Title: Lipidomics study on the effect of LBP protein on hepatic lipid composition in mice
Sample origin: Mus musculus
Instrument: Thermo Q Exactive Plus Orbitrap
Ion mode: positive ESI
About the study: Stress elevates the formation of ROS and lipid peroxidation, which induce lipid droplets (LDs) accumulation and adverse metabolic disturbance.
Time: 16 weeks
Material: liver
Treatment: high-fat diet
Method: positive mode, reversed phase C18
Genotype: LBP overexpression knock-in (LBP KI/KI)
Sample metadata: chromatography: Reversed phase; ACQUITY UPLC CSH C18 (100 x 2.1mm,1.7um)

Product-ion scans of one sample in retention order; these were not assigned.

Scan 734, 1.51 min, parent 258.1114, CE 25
86.097 3
104.108 100
125.001 4
184.074 6
258.112 35

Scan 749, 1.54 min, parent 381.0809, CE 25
102.129 20
113.100 21
123.132 17
226.962 48
273.911 18
381.080 100

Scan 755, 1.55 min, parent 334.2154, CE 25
168.041 14
234.704 15
334.211 100

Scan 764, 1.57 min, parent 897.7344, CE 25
104.108 16
106.112 4
110.922 4
316.236 4
321.264 5
387.859 5
864.516 5
897.731 100

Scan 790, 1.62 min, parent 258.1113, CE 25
86.097 3
104.108 100
125.001 5
184.074 6
258.112 36

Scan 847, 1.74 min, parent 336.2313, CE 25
131.102 33
329.155 48
336.229 100

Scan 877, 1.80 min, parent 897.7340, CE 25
86.097 4
104.108 14
184.073 5
469.033 4
897.734 100

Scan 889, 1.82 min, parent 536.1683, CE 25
91.058 4
149.046 6
167.056 26
190.075 2
223.065 4
225.044 2
230.053 3
239.096 7
281.052 11
299.005 2
299.063 100
299.092 2
344.978 13
359.030 15
379.093 2
415.038 29
503.113 9
522.294 2

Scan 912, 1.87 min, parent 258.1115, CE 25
86.097 2
104.108 100
125.001 5
184.074 7
258.113 39

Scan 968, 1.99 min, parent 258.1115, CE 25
86.097 3
104.108 100
125.001 5
184.074 5
258.113 37

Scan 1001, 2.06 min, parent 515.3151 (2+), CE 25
86.097 6
104.108 100
163.588 2
184.073 2
206.278 2
240.100 4
301.535 7
313.275 8
314.685 2
359.182 3
438.889 2
438.966 2
449.200 3
475.217 3
476.774 3
478.259 4
478.330 17
485.778 18
515.315 49
534.290 5
596.850 2
614.252 2
658.274 4
678.089 2
906.326 2
926.518 9

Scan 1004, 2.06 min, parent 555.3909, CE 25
104.108 53
148.037 3
184.074 49
313.274 5
478.332 13
496.342 100

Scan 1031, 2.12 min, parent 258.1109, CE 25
86.097 3
104.108 100
125.000 4
184.074 5
258.113 34

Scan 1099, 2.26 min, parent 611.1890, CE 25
81.071 4
83.086 5
86.881 3
91.058 14
91.950 4
104.108 6
108.080 5
167.057 11
184.075 12
221.087 5
239.096 37
240.098 17
257.905 4
285.010 22
286.011 16
299.062 26
300.062 20
313.274 11
337.274 11
339.294 5
355.071 74
356.071 100
373.084 6
374.084 10
416.040 6
418.996 5
419.998 11
475.686 5
490.056 5
575.503 14
611.181 8

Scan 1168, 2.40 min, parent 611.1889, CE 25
91.058 16
167.057 12
168.018 4
184.075 6
227.159 7
239.095 31
240.097 14
243.958 4
256.010 4
281.052 4
285.010 21
286.011 17
299.062 20
300.063 21
313.276 12
315.221 4
344.975 4
355.071 75
356.072 100
373.081 6
374.084 7
416.037 11
419.998 9
575.510 9
611.191 6

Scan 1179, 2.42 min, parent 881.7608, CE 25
97.971 4
104.108 3
157.078 1
184.074 3
228.830 3
577.527 6
579.534 3
580.543 3
599.507 9
603.537 3
608.576 2
625.517 6
881.759 100

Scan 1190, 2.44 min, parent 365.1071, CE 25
170.906 1
203.053 3
337.226 3
339.043 2
365.106 100

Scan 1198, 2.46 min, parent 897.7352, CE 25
104.109 11
184.074 12
227.115 24
257.735 11
262.077 13
578.997 10
815.787 13
897.736 100

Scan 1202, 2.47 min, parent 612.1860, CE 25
91.058 12
93.082 6
104.108 7
167.056 9
176.173 5
183.781 6
236.079 6
239.097 26
240.095 10
241.094 11
285.010 13
287.010 14
299.063 24
300.066 9
301.060 16
313.275 16
339.292 15
355.072 56
356.073 34
357.070 100
375.081 10
417.037 9
420.995 13
535.970 6
576.506 11
577.524 15
612.184 6

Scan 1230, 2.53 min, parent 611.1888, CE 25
80.930 4
91.058 12
167.057 8
168.058 5
221.083 4
222.086 5
230.755 6
239.096 30
240.096 18
285.011 19
286.013 17
299.029 4
299.062 21
300.064 21
313.275 10
344.980 4
355.071 67
356.071 100
374.082 5
416.038 4
418.996 5
419.996 12
575.506 11
611.185 5

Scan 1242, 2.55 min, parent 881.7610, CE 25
76.936 2
97.971 4
104.108 2
184.075 2
577.427 2
577.517 8
580.542 3
599.505 10
603.543 3
625.522 5
881.758 100

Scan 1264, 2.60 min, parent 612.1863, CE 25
91.058 19
160.188 5
167.056 12
197.207 6
227.204 7
227.227 11
239.097 23
240.098 14
241.093 13
279.733 5
285.010 14
286.014 7
287.008 12
299.063 28
300.063 10
301.061 16
313.275 20
339.288 12
355.071 54
356.072 37
357.069 100
375.081 7
395.419 5
417.036 7
420.995 10
463.716 5
577.522 15

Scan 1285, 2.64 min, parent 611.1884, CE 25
91.058 11
110.144 3
167.056 13
168.058 5
193.199 3
202.806 3
221.085 3
230.767 4
239.096 31
240.098 19
285.010 18
286.011 12
299.062 19
300.063 19
313.275 11
337.275 8
355.072 63
356.072 100
374.082 9
415.038 5
416.039 9
418.997 5
419.997 10
575.504 14

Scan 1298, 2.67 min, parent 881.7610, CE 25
86.879 1
94.947 1
97.970 3
97.977 1
144.892 1
230.090 1
258.738 1
577.520 7
579.541 2
580.543 2
599.504 8
603.536 4
625.520 5
881.759 100

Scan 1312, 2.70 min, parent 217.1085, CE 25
80.949 9
83.050 4
87.045 3
95.086 4
95.112 2
97.066 6
97.102 3
101.061 5
110.937 3
111.045 23
115.076 4
119.086 4
121.102 3
125.060 8
125.097 3
129.055 11
133.101 7
135.081 3
135.118 3
143.071 35
147.116 4
153.093 5
155.071 42
159.118 3
161.082 7
161.133 7
173.082 51
189.165 3
199.096 9
199.148 3
217.107 100

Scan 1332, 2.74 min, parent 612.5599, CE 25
91.058 18
95.086 8
167.057 8
221.086 6
239.095 33
239.237 7
240.097 8
241.093 14
285.011 23
286.009 8
287.009 15
299.063 21
300.063 6
301.063 17
313.274 42
339.290 40
344.974 8
355.071 56
356.071 37
357.069 100
375.080 12
417.034 14
420.994 13
577.520 53

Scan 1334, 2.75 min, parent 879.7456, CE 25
79.978 1
81.071 2
95.087 2
135.117 2
184.073 8
378.923 2
575.501 2
577.521 6
578.519 8
579.528 9
580.538 5
597.487 5
601.528 3
604.548 2
605.549 7
606.549 8
623.505 3
879.744 100

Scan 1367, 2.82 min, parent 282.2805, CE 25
81.071 13
83.086 20
95.086 19
97.066 7
97.102 22
98.106 7
109.102 9
111.117 14
124.120 7
135.118 13
149.133 9
214.007 11
232.914 9
246.231 20
247.243 17
264.203 7
265.253 25
282.280 100

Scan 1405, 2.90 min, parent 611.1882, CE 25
81.071 4
91.058 16
104.108 17
110.925 4
116.022 4
121.102 3
167.056 14
184.074 11
190.807 3
221.084 5
239.096 29
240.097 19
285.011 14
286.011 12
299.063 25
300.063 25
313.276 9
337.275 6
345.977 5
355.071 67
356.072 100
373.083 6
374.082 7
415.038 6
416.038 11
418.996 6
419.996 11
444.993 3
490.063 4
575.501 16
611.181 9

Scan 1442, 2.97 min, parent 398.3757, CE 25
80.572 31
84.380 28
97.167 26
97.184 32
110.930 33
155.629 33
201.351 28
293.539 31
301.548 100

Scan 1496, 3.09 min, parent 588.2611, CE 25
104.108 2
227.010 4
247.962 2
275.993 3
468.218 11
527.208 100
527.300 4
542.257 11
545.214 3
568.236 4

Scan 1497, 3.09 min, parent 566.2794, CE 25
146.981 3
168.791 3
201.836 3
214.149 4
228.281 3
283.284 4
284.290 3
287.166 3
425.330 11
459.218 14
464.243 3
477.231 100
495.242 10
505.226 3
507.257 5
510.316 5
518.255 4
520.272 52

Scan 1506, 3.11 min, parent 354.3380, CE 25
81.071 50
83.087 81
85.102 18
95.086 56
96.899 19
97.102 85
109.102 32
111.118 65
123.117 36
125.133 20
133.985 17
144.874 25
144.888 15
161.134 17
175.149 19
183.896 17
217.195 18
301.290 45
309.278 24
319.301 100
336.329 30
337.311 17
354.337 98

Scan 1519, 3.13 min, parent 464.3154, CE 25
155.011 69
182.903 84
193.227 34
205.781 39
227.014 100
290.263 36
361.029 43
431.088 36
464.315 58

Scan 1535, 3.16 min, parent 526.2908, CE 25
86.097 2
89.061 4
104.108 22
105.111 7
106.113 2
107.000 1
110.922 1
133.087 5
149.924 1
156.857 1
167.980 21
184.074 27
185.078 11
185.992 2
186.079 7
216.986 2
234.997 4
327.204 2
341.307 5
386.055 1
465.237 100
483.247 8
508.368 8
526.290 75

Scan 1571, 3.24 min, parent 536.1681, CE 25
91.058 2
99.924 2
142.173 2
149.045 7
167.056 24
210.020 2
213.957 3
221.088 2
223.065 4
239.096 7
281.052 10
297.083 3
299.024 4
299.063 100
299.103 3
344.979 12
359.029 14
415.038 22
503.108 8

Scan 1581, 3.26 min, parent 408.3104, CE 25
81.019 70
90.978 7
94.027 32
108.043 7
110.933 3
122.058 7
125.911 3
136.074 10
144.889 5
150.090 12
157.799 3
164.105 16
178.121 18
192.137 10
195.123 5
206.153 20
221.176 18
230.161 4
236.163 11
248.163 8
250.179 100
250.208 5
266.173 27
278.210 6
362.306 6
367.237 9
406.290 6

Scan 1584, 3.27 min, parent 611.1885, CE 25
79.889 3
91.058 15
149.047 5
167.056 9
221.086 5
239.096 29
239.857 4
240.096 19
285.011 18
286.012 14
299.064 20
300.065 21
313.275 6
337.276 6
339.290 5
355.071 69
356.072 100
373.086 8
374.080 5
401.988 5
416.040 9
419.997 13
517.312 4
575.505 12
611.185 5

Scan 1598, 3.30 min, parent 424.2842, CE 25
89.060 25
96.994 100
142.178 19
168.036 16
222.125 24
226.090 15
237.150 49
239.150 32
252.136 25
266.152 53
304.258 22
352.701 16

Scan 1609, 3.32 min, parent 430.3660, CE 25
98.912 57
112.104 57
179.919 51
360.030 100
388.263 53
